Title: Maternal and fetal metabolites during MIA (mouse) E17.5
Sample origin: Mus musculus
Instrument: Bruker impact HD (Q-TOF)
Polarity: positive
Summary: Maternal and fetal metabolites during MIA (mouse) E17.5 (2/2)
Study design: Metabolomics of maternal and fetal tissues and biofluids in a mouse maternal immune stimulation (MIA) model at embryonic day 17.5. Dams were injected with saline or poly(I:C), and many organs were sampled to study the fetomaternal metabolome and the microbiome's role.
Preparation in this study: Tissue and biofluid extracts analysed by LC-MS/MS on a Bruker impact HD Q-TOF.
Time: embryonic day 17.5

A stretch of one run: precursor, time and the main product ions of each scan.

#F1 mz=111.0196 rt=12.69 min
(97.0088 999)
(88.0044 961)
(106.0121 895)
(109.0153 283)
(100.0137 273)
(109.0518 254)
(98.0066 217)
(109.1223 141)

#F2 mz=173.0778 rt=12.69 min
(173.0779 999)
(130.0642 125)
(144.0798 48)
(156.1178 42)

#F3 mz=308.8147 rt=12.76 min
(80.9464 999)
(140.9031 514)
(82.9437 271)
(138.9019 266)
(170.9161 225)
(265.2258 219)
(90.9757 214)
(184.8903 191)
(240.9024 191)
(267.0713 185)

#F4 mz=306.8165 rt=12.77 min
(305.1536 999)
(80.9475 503)
(138.9053 320)
(82.9451 263)
(305.3144 195)
(220.8981 122)
(190.9002 118)
(140.9037 103)
(305.0998 65)
(245.1046 57)

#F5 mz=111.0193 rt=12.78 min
(97.0083 999)
(109.0162 797)
(106.0153 236)
(89.0013 174)
(100.0149 146)
(84.9447 101)

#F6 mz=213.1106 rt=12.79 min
(213.1119 999)
(171.0784 82)
(102.0746 79)
(205.0415 73)
(130.0632 68)

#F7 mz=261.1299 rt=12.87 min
(261.1316 999)
(166.0944 78)
(193.1230 78)
(228.8904 73)
(214.0110 68)
(125.0293 63)
(204.0587 60)
(119.0833 55)
(251.9174 52)
(158.9380 44)

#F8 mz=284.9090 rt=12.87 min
(216.9209 999)
(90.9771 333)
(80.9463 269)
(168.0408 237)
(261.8943 224)
(238.8717 201)
(220.8638 192)
(218.9157 155)
(233.9070 150)
(243.8828 146)

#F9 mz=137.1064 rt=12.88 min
(137.1092 999)
(92.0480 104)

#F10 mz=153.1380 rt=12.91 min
(153.1359 999)
(83.0639 83)
(95.0480 81)
(137.1229 64)
(135.0883 50)
(135.9229 45)

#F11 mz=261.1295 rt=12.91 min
(261.1304 999)
(233.8970 121)
(164.1092 118)
(97.0734 105)
(191.1120 89)
(211.1125 86)
(219.1647 80)
(82.9454 77)
(259.1127 77)
(212.1241 73)

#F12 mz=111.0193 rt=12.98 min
(89.0020 999)
(109.0199 877)
(106.0139 561)

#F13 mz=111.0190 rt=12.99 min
(88.0041 999)
(97.0067 680)
(109.0196 680)
(108.0109 553)
(100.9502 467)

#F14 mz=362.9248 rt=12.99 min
(226.9499 999)
(90.9755 448)
(158.9657 353)
(80.9477 218)
(361.2307 112)
(297.8791 99)
(190.9014 92)
(287.1125 89)
(316.2556 86)
(361.1022 82)

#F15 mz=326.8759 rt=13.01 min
(90.9762 999)
(158.9625 791)
(279.9075 291)
(80.9463 141)
(261.8932 136)
(262.8934 99)
(243.8826 95)
(325.2137 92)
(233.8933 88)
(245.8848 78)

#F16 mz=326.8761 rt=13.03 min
(90.9765 999)
(158.9612 331)
(261.8891 214)
(263.8902 140)
(267.0571 134)
(286.9036 118)
(279.9050 101)
(271.0638 96)
(258.8233 74)
(284.9076 74)

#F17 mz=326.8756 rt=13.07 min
(158.9632 999)
(90.9758 886)
(279.9019 517)
(251.9122 346)
(261.8920 241)
(208.9132 171)
(80.9460 163)
(267.0513 155)
(207.8760 144)
(235.8960 144)

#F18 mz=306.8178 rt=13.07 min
(305.1542 999)
(305.3002 462)
(80.9477 271)
(182.9177 187)
(82.9463 140)
(170.0342 131)
(216.9019 121)
(90.9730 117)
(108.9854 112)
(120.0035 112)

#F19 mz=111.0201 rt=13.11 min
(106.0167 999)
(97.0076 888)
(78.9990 666)
(111.0171 611)

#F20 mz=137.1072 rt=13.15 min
(137.1056 999)
(96.0783 128)
(111.8990 121)
(122.0787 99)
(109.0741 73)
(118.9604 73)
(80.9466 51)

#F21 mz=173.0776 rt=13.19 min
(173.0770 999)
(130.0591 91)
(131.0733 78)
(139.9883 78)
(169.8474 71)

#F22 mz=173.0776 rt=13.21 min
(173.0791 999)
(117.0528 94)
(110.0591 68)
(130.0537 59)
(134.0827 53)

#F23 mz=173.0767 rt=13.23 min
(173.0777 999)
(132.1012 59)
(132.0663 23)

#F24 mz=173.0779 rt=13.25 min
(173.0778 999)
(130.0596 195)
(102.0642 47)

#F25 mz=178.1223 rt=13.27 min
(178.1204 999)
(119.0490 170)
(96.0834 97)
(96.0667 78)
(145.0988 73)
(176.0100 73)
(153.9408 35)
(123.0763 32)

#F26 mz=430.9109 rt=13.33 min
(226.9482 999)
(227.9518 198)
(362.9291 166)
(206.8911 141)
(315.1903 119)
(266.8369 110)
(135.0006 104)
(90.9787 102)
(429.2681 99)
(158.0154 96)

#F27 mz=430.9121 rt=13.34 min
(226.9532 999)
(90.9761 211)
(196.8602 164)
(386.9624 139)
(294.9350 135)
(428.2732 123)
(82.9456 113)
(429.3284 113)
(167.0034 101)
(158.9622 98)

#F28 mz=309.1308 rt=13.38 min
(309.1315 999)
(80.9468 178)
(90.9747 116)
(82.9437 101)
(252.9494 77)
(135.0023 74)
(180.8933 71)
(275.2165 68)
(107.9653 65)
(264.8993 65)

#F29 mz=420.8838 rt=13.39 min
(226.9507 999)
(216.9207 560)
(82.9446 404)
(90.9750 293)
(196.8616 267)
(158.9596 257)
(208.7994 232)
(254.8309 202)
(227.9436 177)
(161.0154 161)

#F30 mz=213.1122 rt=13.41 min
(213.1133 999)
(80.0480 133)
(191.0216 95)
(151.9615 91)
(174.1260 76)

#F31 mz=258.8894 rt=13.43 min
(90.9761 999)
(108.9854 225)
(212.1101 195)
(80.9485 155)
(190.0206 129)
(257.1429 125)
(164.0791 111)
(178.1364 88)
(210.8772 85)
(241.1444 81)

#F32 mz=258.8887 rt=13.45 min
(90.9758 999)
(176.1206 179)
(190.9731 137)
(171.9975 131)
(190.0188 131)
(197.1185 121)
(215.1258 105)
(237.9981 95)
(201.1961 79)
(192.0696 74)

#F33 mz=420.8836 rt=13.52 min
(226.9532 999)
(216.9253 552)
(80.9457 239)
(90.9740 177)
(226.9887 170)
(158.9634 154)
(206.8897 135)
(184.8904 123)
(295.0874 112)
(352.9019 112)

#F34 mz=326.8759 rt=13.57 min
(158.9622 999)
(90.9761 738)
(263.8812 167)
(80.9482 148)
(190.0246 118)
(286.9115 110)
(216.9194 97)
(131.0856 86)
(218.9093 86)
(281.8973 86)

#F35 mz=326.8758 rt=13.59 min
(158.9629 999)
(90.9734 439)
(261.8926 393)
(263.8871 311)
(80.9457 214)
(325.1459 206)
(228.8957 179)
(216.9175 159)
(218.0443 155)
(243.9346 132)

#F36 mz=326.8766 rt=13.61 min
(158.9629 999)
(90.9769 691)
(261.9029 343)
(281.8947 176)
(301.0913 164)
(279.9120 144)
(190.0136 129)
(235.9001 121)
(286.9036 109)
(172.2081 101)

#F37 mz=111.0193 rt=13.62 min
(97.0095 999)
(74.9346 821)
(98.9488 713)

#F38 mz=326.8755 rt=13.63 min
(158.9635 999)
(90.9762 789)
(261.8939 285)
(281.8950 163)
(216.9236 160)
(325.2682 157)
(245.9013 144)
(263.8929 135)
(159.9618 110)
(267.0591 106)

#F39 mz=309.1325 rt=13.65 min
(309.1288 999)
(160.0934 115)
(90.9778 109)
(138.9053 87)
(275.2019 81)
(268.9938 78)
(158.9521 69)
(140.1195 66)
(132.9849 63)
(133.9185 63)

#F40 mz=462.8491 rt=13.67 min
(226.9507 999)
(90.9750 337)
(158.9620 196)
(220.9586 141)
(184.8930 130)
(80.9458 107)
(115.9667 107)
(298.9718 104)
(402.9894 104)
(195.0663 100)

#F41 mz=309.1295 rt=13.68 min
(309.1299 999)
(80.9448 216)
(90.9759 129)
(288.1122 93)
(243.9381 82)
(307.2193 79)
(193.9835 76)
(242.8435 73)
(107.9661 67)
(151.0131 67)

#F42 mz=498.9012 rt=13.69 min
(226.9505 999)
(158.9640 235)
(256.8149 138)
(362.9253 118)
(190.0374 111)
(452.8618 108)
(233.0308 101)
(254.8555 101)
(91.1003 94)
(270.9682 94)

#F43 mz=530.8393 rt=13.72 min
(226.9484 999)
(158.9651 438)
(252.8798 208)
(190.0095 196)
(328.9689 196)
(184.8880 191)
(362.9249 162)
(192.9073 149)
(327.1042 145)
(90.9743 140)

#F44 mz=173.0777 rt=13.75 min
(173.0772 999)
(130.0584 163)
(132.0624 55)
(160.9691 52)

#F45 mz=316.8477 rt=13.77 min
(80.9478 999)
(90.9769 310)
(82.9473 256)
(315.2071 148)
(129.0714 126)
(248.9560 108)
(150.9314 101)
(183.1473 101)
(207.7688 90)
(218.9185 90)

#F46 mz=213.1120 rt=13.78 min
(213.1133 999)
(123.1147 86)

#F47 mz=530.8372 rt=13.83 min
(226.9510 999)
(158.9639 306)
(90.9761 220)
(200.9500 138)
(196.0059 88)
(163.0375 80)
(267.0585 80)
(268.0081 74)
(364.9282 66)
(394.8867 66)

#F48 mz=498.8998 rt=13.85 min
(226.9484 999)
(158.9647 462)
(362.9201 338)
(216.9197 308)
(90.9768 288)
(80.9468 204)
(118.9693 154)
(384.8702 154)
(320.8623 149)
(430.9078 144)

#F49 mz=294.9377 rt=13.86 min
(226.9508 999)
(90.9762 752)
(158.9637 702)
(293.1428 103)
(107.9681 100)
(226.8705 86)
(149.0574 75)
(193.1118 75)
(237.0888 63)
(293.1055 63)

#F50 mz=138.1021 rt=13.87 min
(138.1024 999)
(80.9460 222)

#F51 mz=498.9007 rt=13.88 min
(226.9480 999)
(158.9623 560)
(90.9749 278)
(190.9031 235)
(216.9213 215)
(298.9805 192)
(184.8888 172)
(430.9131 172)
(239.9201 149)
(362.9220 145)

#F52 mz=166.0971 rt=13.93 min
(166.1001 999)
(124.0879 427)
(125.0808 383)
(148.0863 122)
(123.0380 113)
(107.0597 110)
(111.0529 97)
(82.9393 82)
(149.0829 72)
(109.0924 69)

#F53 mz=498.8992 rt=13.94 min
(226.9489 999)
(158.9617 402)
(216.9218 174)
(90.9764 168)
(82.9495 160)
(218.9145 143)
(456.9970 123)
(136.0125 83)
(432.9196 83)
(184.8896 77)

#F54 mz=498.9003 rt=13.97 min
(226.9497 999)
(158.9604 503)
(163.0006 325)
(184.8940 240)
(362.9257 227)
(216.9157 195)
(302.8075 187)
(90.9750 175)
(294.9377 158)
(160.9691 150)

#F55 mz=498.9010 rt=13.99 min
(226.9512 999)
(158.9645 922)
(90.9758 425)
(184.8864 206)
(206.8916 202)
(430.9174 198)
(230.9775 178)
(264.8615 146)
(296.8750 146)
(497.2437 142)

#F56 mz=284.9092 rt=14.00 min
(216.9217 999)
(82.9436 357)
(80.9481 339)
(218.9156 310)
(90.9758 307)
(279.9016 245)
(261.8897 206)
(245.8778 162)
(142.0987 133)
(251.9154 133)

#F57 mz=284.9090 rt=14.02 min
(216.9216 999)
(80.9476 357)
(252.9133 160)
(90.9793 140)
(218.9287 140)
(82.9441 124)
(182.1138 124)
(210.8776 120)
(216.8815 116)
(235.8944 104)

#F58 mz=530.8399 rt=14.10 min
(226.9490 999)
(158.9642 512)
(90.9758 403)
(362.9271 258)
(80.9461 182)
(487.8156 151)
(196.8621 109)
(191.1161 106)
(185.8894 98)
(226.9011 95)

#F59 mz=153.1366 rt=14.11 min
(153.1373 999)
(120.0339 71)
(124.1136 39)
(133.9289 39)
(125.1077 37)

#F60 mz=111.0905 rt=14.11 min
(111.0906 999)
(97.0098 166)
(107.0098 100)
(88.0046 97)
(89.0027 74)
(98.0076 71)
